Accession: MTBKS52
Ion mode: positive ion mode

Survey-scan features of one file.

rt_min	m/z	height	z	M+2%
9.78	1191.259	2.9e1	-	-
9.78	953.028	1.9e1	-	-
9.78	333.179	1.8e1	-	-
9.78	947.019	1.4e1	-	-
9.79	953.215	3.6e1	1	-
9.79	943.423	2.7e1	-	-
9.79	1191.016	2.6e1	1	-
9.79	182.981	1.8e1	-	-
9.80	1179.030	3.6e1	2	-
9.80	953.615	1.9e1	-	-
9.81	943.618	4.3e1	-	-
9.81	943.827	3.2e1	-	-
9.81	944.415	2.3e1	-	-
9.82	946.997	2.0e1	-	-
9.82	948.018	1.9e1	-	-
9.83	953.008	2.9e1	-	-
9.83	944.023	2.9e1	-	-
9.83	130.014	1.9e1	-	-
9.84	1191.518	3.3e1	-	-
9.84	953.821	1.9e1	-	-
9.85	1179.278	4.7e1	-	-
9.85	953.422	3.3e1	-	-
9.85	143.964	1.7e1	-	-
9.86	943.811	2.4e1	-	-
9.86	944.229	2.3e1	-	-
9.88	158.002	2.8e1	-	-
9.88	111.523	1.8e1	-	-
9.89	113.967	5.0e1	-	-
9.89	169.976	1.4e1	-	-
9.90	186.959	4.5e1	-	-
9.91	183.079	7.9e1	-	-
9.92	100.511	1.7e1	-	-
10.01	387.177	2.1e1	-	-
10.01	169.976	1.5e1	-	-
10.01	159.964	1.4e1	-	-
10.02	143.956	1.7e1	-	-
10.03	415.184	5.7e1	-	-
10.03	141.965	3.9e1	-	-
10.04	141.960	3.1e1	-	-
10.04	130.011	1.5e1	-	-
10.06	115.968	2.1e1	-	-
10.07	113.969	6.0e1	-	-
10.07	158.000	2.3e1	-	-
10.09	460.237	8.0e1	-	-
10.09	111.526	1.7e1	-	-
10.10	461.247	2.5e1	-	-
10.12	437.166	2.7e1	-	-
10.13	446.230	5.1e1	-	-
10.13	318.289	3.7e1	-	-
10.13	337.216	2.1e1	-	-
10.13	417.213	1.7e1	-	-
10.14	130.966	4.1e1	-	-
10.14	110.022	3.2e1	-	-
10.14	158.001	2.7e1	-	-
10.16	318.285	4.1e1	-	-
10.23	337.216	6.1e1	-	-
10.23	130.012	2.3e1	-	-
10.25	130.970	3.9e1	-	-
10.26	701.287	3.7e1	-	-
10.26	128.953	2.9e1	-	-
10.28	335.237	4.5e1	-	-
10.29	261.211	4.6e1	-	-
10.29	111.522	1.8e1	-	-
10.30	366.636	2.3e1	-	-
10.31	360.292	4.1e1	-	-
10.32	381.243	1.9e1	-	-
10.32	130.008	1.9e1	-	-
10.32	158.001	2.7e1	-	-
10.33	704.266	3.2e1	-	-
10.33	139.988	2.8e1	-	-
10.34	677.326	5.1e1	-	-
10.34	705.788	2.4e1	-	-
10.34	696.367	2.0e1	-	-
10.34	1032.431	1.6e1	-	-
10.35	130.966	2.5e1	-	-
10.35	571.206	2.4e1	-	-
10.35	404.320	1.9e1	-	-
10.36	661.311	1.8e1	-	-
10.36	704.758	1.6e1	-	-
10.36	673.253	1.6e1	-	-
10.37	367.125	6.9e1	-	-
10.37	368.124	4.3e1	-	-
10.37	615.269	2.0e1	-	-
10.37	111.985	1.4e1	-	-
10.38	354.252	8.2e1	-	-
10.38	366.131	5.8e1	-	-
10.38	515.289	3.7e1	-	-
10.38	705.268	3.4e1	-	-
10.38	706.272	2.8e1	-	-
10.38	569.207	2.3e1	-	-
10.38	113.968	4.4e1	-	-
10.38	336.248	2.4e1	-	-
10.39	516.276	1.5e1	-	-
10.41	128.956	3.2e1	-	-
10.41	390.299	1.9e1	-	-
10.41	181.120	1.7e1	-	-
10.42	100.511	2.7e1	-	-
10.46	540.263	2.0e1	-	-
10.46	113.023	1.6e1	-	-
10.47	477.254	6.0e1	-	-
10.47	158.002	2.9e1	-	-
10.47	111.523	1.8e1	-	-
10.48	141.963	4.5e1	-	-
10.49	110.024	3.2e1	-	-
10.49	110.021	2.5e1	-	-
10.49	139.989	2.5e1	-	-
10.50	521.231	6.0e1	-	-
10.51	521.242	4.9e1	-	-
10.51	143.964	1.6e1	-	-
10.52	706.278	5.0e1	-	-
10.52	1376.580	2.3e1	-	-
10.52	366.625	1.6e1	-	-
10.53	704.782	3.5e1	-	-
10.53	568.203	1.4e1	-	-
10.54	309.197	2.9e1	-	-
10.54	460.252	2.0e1	-	-
10.54	741.211	1.4e1	-	-
10.55	492.241	3.5e1	-	-
10.55	110.023	2.7e1	-	-
10.55	115.970	2.2e1	-	-
10.55	286.611	1.4e1	-	-
10.56	369.134	2.3e1	-	-
10.57	139.990	2.1e1	-	-
10.60	1376.601	6.2e1	-	-
10.60	715.273	4.5e1	-	-
10.60	678.322	2.9e1	-	-
10.60	286.113	2.1e1	-	-
10.61	673.251	6.7e1	-	-
10.61	1152.540	6.6e1	-	-
10.61	1042.424	2.6e1	2	-
10.61	1354.598	2.3e1	-	-
10.61	358.141	2.2e1	-	-
10.61	741.220	1.9e1	-	-
10.61	1372.644	1.7e1	-	-
10.62	633.225	5.8e1	-	-
10.62	703.271	3.0e1	-	-
10.62	110.020	2.6e1	-	-
10.62	369.129	2.5e1	-	-
10.62	269.169	1.9e1	-	-
10.62	1408.527	1.7e1	-	-
10.63	677.325	7.3e1	-	-
10.63	1043.925	3.4e1	2	-
10.63	728.236	3.0e1	-	-
10.63	368.621	2.1e1	-	-
10.63	1154.531	1.4e1	-	-
10.63	112.521	1.4e1	-	-
10.64	243.203	5.8e1	-	-
10.64	367.626	4.2e1	-	-
10.64	569.194	3.3e1	-	-
10.64	186.955	2.9e1	-	-
10.64	674.240	2.3e1	-	-
10.64	263.227	1.6e1	-	-
10.64	667.218	1.5e1	-	-
10.64	184.984	1.5e1	-	-
10.64	1381.540	1.4e1	-	-
10.65	702.285	7.5e1	-	-
10.65	367.634	4.4e1	-	-
10.65	309.194	3.4e1	-	-
10.65	468.285	3.1e1	-	-
10.65	617.213	3.0e1	-	-
10.65	285.107	2.1e1	-	-
10.65	625.774	1.7e1	-	-
10.65	708.357	7.5e1	-	-
10.65	706.776	6.4e1	-	-
10.65	368.123	5.9e1	2	-
10.65	1043.427	5.0e1	-	-
10.65	1153.537	4.9e1	-	-
10.65	516.294	4.6e1	-	-
10.65	1371.628	3.0e1	-	-
10.65	1407.520	2.9e1	-	-
10.65	1048.431	1.9e1	-	-
10.65	229.135	1.8e1	-	-
10.66	595.243	5.8e1	-	-
10.66	707.259	5.6e1	-	-
10.66	1216.561	3.8e1	-	-
10.66	716.279	2.9e1	-	-
10.66	139.986	1.9e1	-	-
10.66	279.220	1.7e1	-	-
10.69	110.022	3.1e1	-	-
10.69	458.236	2.3e1	-	-
10.71	275.193	2.4e1	-	-
10.71	1046.446	1.7e1	-	-
10.72	158.002	2.5e1	-	-
10.73	492.245	8.0e1	-	-
10.73	493.239	2.9e1	-	-
10.74	478.254	6.2e1	-	-
10.74	458.231	2.7e1	-	-
10.74	993.498	1.8e1	-	-
10.75	540.268	6.4e1	-	-
10.75	287.611	1.7e1	-	-
10.75	143.956	1.4e1	-	-
10.76	574.193	1.8e1	-	-
10.76	540.277	7.0e1	-	-
10.76	113.968	4.6e1	-	-
10.76	617.190	2.6e1	-	-
10.77	521.254	6.6e1	-	-
10.77	1047.434	1.4e1	-	-
10.78	286.607	2.2e1	-	-
10.82	521.236	6.3e1	-	-
10.82	158.007	2.5e1	-	-
10.82	111.986	1.9e1	-	-
10.85	128.954	2.7e1	-	-
10.87	111.523	1.9e1	-	-
10.88	113.019	1.5e1	-	-
10.91	595.244	3.0e1	-	-
10.92	115.967	2.4e1	-	-
10.92	110.022	2.3e1	-	-
10.93	1017.447	1.9e1	-	-
10.93	1046.449	2.0e1	-	-
10.93	143.969	1.6e1	-	-
10.95	333.122	2.8e1	-	-
10.96	158.003	3.2e1	-	-
10.97	113.967	4.0e1	-	-
10.98	1016.452	4.2e1	-	-
10.98	317.193	1.7e1	-	-
10.98	139.991	3.3e1	-	-
10.99	596.243	2.0e1	-	-
11.00	595.250	5.1e1	-	-
11.00	335.119	1.6e1	-	-
11.01	578.237	4.7e1	-	-
11.01	331.116	2.9e1	-	-
11.01	158.005	2.9e1	-	-
11.01	559.221	1.4e1	-	-
11.02	259.200	1.9e1	-	-
11.03	331.124	3.0e1	-	-
11.04	617.230	3.3e1	1	-
11.04	112.518	1.5e1	-	-
11.05	432.861	2.7e1	-	-
11.07	141.965	4.0e1	-	-
11.08	1016.447	2.2e1	-	-
11.09	111.523	2.3e1	-	-
11.09	701.318	2.3e1	-	-
11.09	143.961	2.1e1	-	-
11.10	113.018	1.4e1	-	-
11.13	469.206	3.3e1	-	-
11.13	130.012	1.6e1	-	-
11.14	130.971	2.2e1	-	-
11.15	291.183	4.2e1	-	-
11.15	184.980	2.5e1	-	-
11.18	487.212	7.6e1	1	-
11.18	110.022	3.0e1	-	-
11.18	559.139	2.6e1	-	-
11.19	141.961	4.2e1	-	-
11.19	139.994	2.9e1	-	-
11.19	471.117	1.9e1	-	-
11.20	528.198	2.9e1	-	-
11.20	143.964	2.3e1	-	-
11.20	145.954	2.2e1	-	-
11.22	337.256	6.2e1	-	-
11.23	1014.715	2.1e1	-	-
11.24	139.989	3.1e1	-	-
11.24	128.955	2.6e1	-	-
11.24	158.001	2.6e1	-	-
11.24	1014.951	1.8e1	-	-
11.26	480.272	3.6e1	-	-
11.26	184.984	2.2e1	-	-
11.26	500.241	2.0e1	-	-
11.26	1014.464	1.8e1	-	-
11.26	100.513	3.1e1	-	-
11.26	1018.944	1.6e1	-	-
11.26	1015.208	1.6e1	-	-
11.26	335.148	1.6e1	-	-
11.27	158.003	2.7e1	-	-
11.27	581.247	2.7e1	-	-
11.28	596.253	3.2e1	-	-
11.29	542.281	6.2e1	-	-
11.29	412.189	3.6e1	-	-
11.30	568.176	1.5e1	-	-
11.31	158.962	6.2e1	-	-
11.31	497.278	4.3e1	-	-
11.31	261.214	4.2e1	-	-
11.31	240.090	2.1e1	-	-
11.31	112.519	1.9e1	-	-
11.31	596.267	3.6e1	-	-
11.32	115.968	2.3e1	-	-
11.33	561.233	7.0e1	-	-
11.33	452.214	4.6e1	-	-
11.35	497.272	7.5e1	1	-
11.35	635.157	7.4e1	-	-
11.35	632.152	4.5e1	-	-
11.35	128.952	2.1e1	-	-
11.36	533.306	1.5e1	-	-
11.37	560.335	6.6e1	-	-
11.38	532.313	5.3e1	-	-
11.38	113.969	4.3e1	-	-
11.38	696.359	4.1e1	-	-
11.38	431.163	1.7e1	-	-
11.39	547.331	2.7e1	-	-
11.40	553.250	2.2e1	-	-
11.40	732.238	1.9e1	-	-
11.40	568.177	1.8e1	-	-
11.40	128.957	1.7e1	-	-
11.41	563.148	2.9e1	-	-
11.41	143.960	1.9e1	-	-
11.42	546.320	5.9e1	-	-
11.42	366.354	2.5e1	-	-
11.42	562.142	2.1e1	-	-
11.42	1051.526	6.5e1	1	-
11.42	337.256	6.5e1	1	-
11.42	355.265	3.9e1	-	-
11.42	511.216	3.8e1	-	-
11.42	130.968	1.5e1	-	-
11.43	559.140	3.1e1	-	-
11.43	241.197	2.3e1	-	-
11.43	532.176	1.7e1	-	-
11.44	184.984	2.4e1	-	-
11.44	467.101	2.2e1	-	-
11.44	1035.363	1.7e1	-	-
11.45	1062.353	1.8e1	-	-
11.46	500.241	5.6e1	1	-
11.46	561.150	5.4e1	-	-
11.46	619.222	2.0e1	-	-
11.47	241.187	4.1e1	-	-
11.47	467.105	2.8e1	-	-
11.47	461.260	2.7e1	-	-
11.47	247.046	1.7e1	-	-
11.48	155.009	3.1e1	-	-
11.48	1031.391	2.8e1	-	-
11.48	413.189	2.7e1	-	-
11.48	539.711	1.8e1	-	-
11.48	955.499	8.2e1	-	-
11.48	529.209	7.8e1	1	-
11.48	1004.437	2.7e1	-	-
11.48	300.963	2.0e1	-	-
11.48	480.086	1.7e1	-	-
11.49	559.135	5.1e1	-	-
11.49	563.140	3.6e1	-	-
11.49	337.159	1.7e1	-	-
11.49	600.127	1.5e1	-	-
11.49	565.151	1.4e1	-	-
11.50	955.490	7.4e1	-	-
11.50	561.142	5.7e1	-	-
11.50	1025.510	5.7e1	1	-
11.50	558.129	5.4e1	-	-
11.50	540.712	3.5e1	-	-
11.50	1006.443	2.1e1	-	-
11.50	1036.342	2.0e1	-	-
11.51	229.039	5.4e1	-	-
11.51	288.615	3.3e1	-	-
11.51	1067.372	3.3e1	-	-
11.51	473.124	2.1e1	-	-
11.52	1035.398	2.4e1	-	-
11.52	115.974	2.1e1	-	-
11.53	993.501	8.0e1	-	-
11.53	1026.495	5.7e1	-	-
11.53	560.135	2.6e1	-	-
11.53	1069.348	1.6e1	-	-
11.53	637.135	1.5e1	-	-
11.53	1040.571	8.0e1	-	-
11.53	500.250	5.2e1	-	-
11.53	481.279	4.1e1	-	-
11.53	158.962	3.7e1	-	-
11.53	1075.405	3.5e1	1	74
11.53	502.286	2.6e1	-	-
11.53	1079.406	2.5e1	-	-
11.54	1046.468	5.3e1	-	-
11.54	1019.515	2.7e1	-	-
11.54	549.246	2.6e1	-	-
11.54	541.712	2.2e1	-	-
11.54	111.522	2.0e1	-	-
11.54	527.731	1.9e1	-	-
11.54	1141.372	1.7e1	-	-
11.55	453.213	3.2e1	-	-
11.55	128.955	1.8e1	-	-
11.55	501.236	1.8e1	-	-
11.55	1020.504	1.6e1	-	-
11.55	542.716	1.4e1	-	-
11.56	543.279	7.8e1	-	-
11.56	1041.574	4.2e1	-	-
11.57	287.617	4.5e1	-	-
11.57	545.226	2.6e1	-	-
11.58	115.969	2.1e1	-	-
11.58	110.019	2.0e1	-	-
11.59	288.620	4.6e1	-	-
11.59	548.256	4.2e1	-	-
11.59	547.755	3.2e1	-	-
11.59	240.090	2.6e1	-	-
11.59	575.216	1.6e1	-	-
11.59	412.185	8.0e1	-	-
11.59	545.750	6.2e1	-	-
11.59	406.149	2.0e1	-	-
11.59	405.235	2.0e1	-	-
11.59	278.607	1.6e1	-	-
11.60	635.159	7.3e1	1	64
11.60	619.218	4.8e1	-	-
11.60	544.755	4.5e1	-	-
11.60	112.519	1.6e1	-	-
11.61	568.197	5.7e1	-	-
11.61	471.191	5.0e1	-	-
11.61	1151.400	2.6e1	-	-
11.61	1149.412	2.5e1	-	-
11.61	184.983	2.1e1	-	-
11.61	1120.478	1.9e1	-	-
11.62	543.241	7.9e1	2	-
11.62	633.158	6.5e1	1	-
11.62	516.289	2.0e1	-	-
11.63	561.226	6.4e1	-	-
11.63	511.216	4.8e1	-	-
11.63	596.267	4.7e1	-	-
11.63	336.253	3.0e1	-	-
